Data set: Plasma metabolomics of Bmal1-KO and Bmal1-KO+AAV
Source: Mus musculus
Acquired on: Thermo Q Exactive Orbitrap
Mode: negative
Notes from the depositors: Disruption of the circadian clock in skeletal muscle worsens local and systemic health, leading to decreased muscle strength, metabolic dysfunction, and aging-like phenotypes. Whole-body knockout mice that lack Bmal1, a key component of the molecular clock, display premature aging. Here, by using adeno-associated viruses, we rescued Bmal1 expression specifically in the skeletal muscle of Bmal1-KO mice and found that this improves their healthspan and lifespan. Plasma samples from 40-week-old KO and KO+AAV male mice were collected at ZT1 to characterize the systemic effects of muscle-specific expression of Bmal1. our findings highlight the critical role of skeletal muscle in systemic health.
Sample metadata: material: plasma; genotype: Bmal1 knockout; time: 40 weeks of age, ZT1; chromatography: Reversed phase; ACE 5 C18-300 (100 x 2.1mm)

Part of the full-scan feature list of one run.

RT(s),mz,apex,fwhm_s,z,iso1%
3,116.928,6.8e7,1,-,-
3,117.928,7.8e6,1,-,-
3,114.934,3.5e6,1,-,-
3,118.927,1.8e6,1,-,-
3,115.921,3.6e6,1,-,-
3,144.923,2.7e6,1,-,-
4,802.560,2.1e6,1,1,48
4,826.560,1.9e6,1,1,50
4,134.865,2.3e6,1,-,-
4,132.868,2.2e6,1,-,-
4,180.899,1.5e6,2,1,3
4,136.910,1.2e6,2,-,-
4,146.938,1.5e7,2,1,1
4,190.928,1.3e7,2,1,4
4,308.863,3.3e6,1,1,8
4,336.858,2.0e6,1,1,10
4,102.948,1.9e6,1,1,2
4,258.915,9.5e5,2,1,7
4,144.943,9.2e5,1,1,2
7,161.045,1.1e6,24,-,-
10,88.988,3.4e6,35,1,2
19,89.024,2.6e6,36,-,-
38,304.913,2.0e6,3,1,5
38,114.988,9.3e5,3,1,13
38,158.978,1.6e7,4,1,13
38,174.956,1.5e7,4,1,4
38,288.936,5.1e6,3,1,16
38,272.958,3.9e6,3,1,30
38,130.983,2.2e6,3,1,11
38,146.961,1.1e6,3,1,3
38,402.916,1.0e6,2,1,32
38,356.923,1.0e6,2,1,19
39,226.966,6.2e6,2,1,15
39,242.943,3.6e6,1,1,5
39,310.930,2.0e6,1,1,6
39,362.940,4.5e6,1,1,19
39,294.953,3.8e6,2,1,18
39,91.003,2.9e6,40,1,3
39,378.917,2.1e6,2,1,9
39,430.927,1.3e6,1,1,22
39,514.892,1.2e6,1,1,10
39,446.905,1.2e6,1,1,11
39,498.915,9.3e5,1,1,24
39,200.965,1.1e6,2,1,5
39,582.879,9.7e5,1,1,14
40,792.859,1.1e6,2,1,16
41,808.833,1.8e6,2,1,20
41,248.960,4.2e7,3,1,4
41,316.947,3.0e7,3,1,6
41,384.935,1.6e7,2,1,7
41,452.922,1.2e7,3,1,8
41,520.909,7.9e6,3,1,10
41,332.921,6.8e6,2,1,5
41,468.896,6.7e6,2,1,9
41,536.883,6.2e6,2,1,10
41,400.908,5.8e6,2,1,6
41,588.897,5.7e6,3,1,11
41,264.934,5.2e6,2,1,5
41,604.870,4.8e6,2,1,11
41,672.858,3.2e6,2,1,15
41,656.884,2.9e6,3,1,14
41,740.846,2.5e6,2,1,17
41,620.844,1.9e6,2,1,11
41,552.857,1.9e6,2,1,9
41,724.872,1.9e6,3,1,13
41,484.870,1.7e6,2,1,10
41,688.832,1.6e6,2,1,14
41,756.819,1.4e6,2,1,18
41,876.820,1.3e6,2,1,20
41,824.806,1.1e6,2,1,21
41,112.985,9.6e7,3,1,2
41,180.973,2.3e7,3,1,4
41,128.959,2.4e6,2,1,2
41,416.882,1.1e6,2,-,-
41,196.947,1.0e6,2,1,4
42,374.906,3.8e6,1,1,6
42,442.893,2.9e6,1,1,7
42,510.881,2.0e6,1,-,-
42,458.867,1.9e6,1,-,-
42,526.854,1.7e6,1,-,-
42,390.880,1.7e6,1,-,-
42,594.842,1.4e6,1,-,-
42,578.868,1.3e6,1,-,-
42,662.830,9.8e5,1,-,-
42,238.931,1.3e7,1,1,3
42,306.919,9.6e6,1,1,5
42,364.877,2.4e6,1,-,-
42,322.892,2.2e6,1,-,-
42,254.905,1.6e6,1,-,-
42,432.864,1.4e6,1,-,-
42,380.851,1.1e6,1,-,-
42,516.826,1.0e6,1,-,-
42,448.838,1.0e6,1,-,-
42,434.862,9.8e5,1,-,-
42,296.890,7.5e6,1,1,3
42,170.944,6.3e6,1,1,2
42,312.864,2.2e6,1,-,-
42,366.874,1.5e6,1,-,-
42,314.861,1.4e6,1,-,-
42,102.956,3.6e7,3,1,1
42,228.902,7.1e6,1,1,2
42,290.855,1.9e6,2,-,-
42,354.848,1.5e6,1,-,-
42,356.846,1.5e6,1,-,-
42,244.876,1.4e6,2,-,-
42,246.873,9.5e5,2,-,-
42,286.861,6.5e6,2,1,2
42,302.835,2.5e6,3,-,-
42,346.817,1.5e6,2,-,-
42,344.819,1.2e6,2,-,-
43,278.829,9.7e6,2,-,-
43,218.874,6.4e6,3,-,-
43,160.915,4.1e6,3,-,-
43,162.912,2.8e6,3,-,-
43,304.832,2.5e6,3,-,-
43,222.868,2.0e6,3,-,-
43,362.791,1.2e6,2,-,-
43,276.832,7.7e6,2,-,-
43,220.871,6.1e6,3,-,-
43,280.826,4.8e6,2,-,-
43,282.823,1.0e6,2,-,-
43,336.788,1.7e6,2,-,-
43,334.791,1.2e6,2,-,-
43,338.785,1.1e6,2,-,-
43,410.720,1.1e6,3,-,-
43,478.708,9.5e5,2,-,-
43,354.759,1.2e6,2,-,-
43,470.676,1.2e6,2,-,-
43,92.927,8.3e7,5,-,-
43,94.925,5.5e7,5,-,-
43,96.922,8.8e6,5,-,-
43,210.842,8.3e6,4,-,-
43,208.845,6.6e6,6,-,-
43,294.803,5.8e6,2,-,-
43,212.839,4.2e6,4,-,-
43,296.800,3.1e6,2,-,-
43,352.762,1.8e6,2,-,-
43,468.679,1.1e6,2,-,-
43,108.902,1.7e7,5,-,-
43,284.774,1.1e7,4,-,-
43,286.772,7.6e6,4,-,-
43,282.777,6.4e6,4,-,-
43,226.816,4.6e6,6,-,-
43,292.806,4.4e6,2,-,-
43,302.746,2.6e6,5,-,-
43,298.751,2.4e6,3,-,-
43,234.848,2.2e6,3,-,-
43,308.780,1.3e6,2,-,-
43,350.765,1.1e6,2,-,-
43,312.774,1.1e6,2,-,-
43,304.743,1.0e6,4,-,-
43,486.650,1.0e6,2,-,-
43,602.567,9.9e5,2,-,-
43,238.842,9.3e5,3,-,-
44,110.899,1.3e7,5,-,-
44,300.748,3.5e6,5,-,-
44,236.845,2.3e6,3,-,-
44,484.653,1.1e6,2,-,-
44,368.736,1.0e6,2,-,-
44,310.777,2.0e6,2,-,-
44,118.931,2.3e6,3,-,-
44,222.049,1.3e6,1,-,-
45,179.056,6.0e7,1,1,7
45,225.061,2.0e7,1,1,8
45,89.024,1.7e7,1,1,4
45,154.062,1.1e7,1,1,6
45,161.045,1.0e7,1,1,5
45,119.035,8.5e6,1,-,-
45,113.024,8.4e6,1,1,5
45,143.035,6.6e6,1,-,-
45,101.024,6.5e6,1,-,-
45,71.013,3.3e6,1,-,-
45,131.035,2.3e6,1,-,-
45,149.045,2.0e6,1,-,-
45,87.008,1.4e6,1,-,-
45,118.051,3.4e6,1,-,-
45,594.535,1.4e6,3,-,-
45,536.577,1.1e6,1,-,-
45,126.003,1.1e6,2,-,-
45,272.795,3.1e6,4,-,-
45,460.647,1.8e6,2,-,-
45,476.621,1.7e6,3,-,-
45,458.650,1.6e6,3,-,-
45,418.662,1.5e6,2,-,-
45,474.624,1.5e6,3,-,-
45,534.580,1.4e6,1,-,-
45,518.606,1.4e6,2,-,-
45,416.666,1.4e6,2,-,-
45,592.538,1.4e6,3,-,-
45,360.704,1.3e6,3,-,-
45,404.685,1.3e6,1,-,-
45,576.564,1.3e6,3,-,-
45,462.645,1.3e6,1,-,-
45,384.717,1.2e6,2,-,-
45,478.619,1.2e6,3,-,-
45,520.603,1.1e6,1,-,-
45,574.567,9.9e5,3,-,-
45,398.694,9.6e5,1,-,-
45,610.509,9.6e5,3,-,-
45,356.710,9.3e5,3,-,-
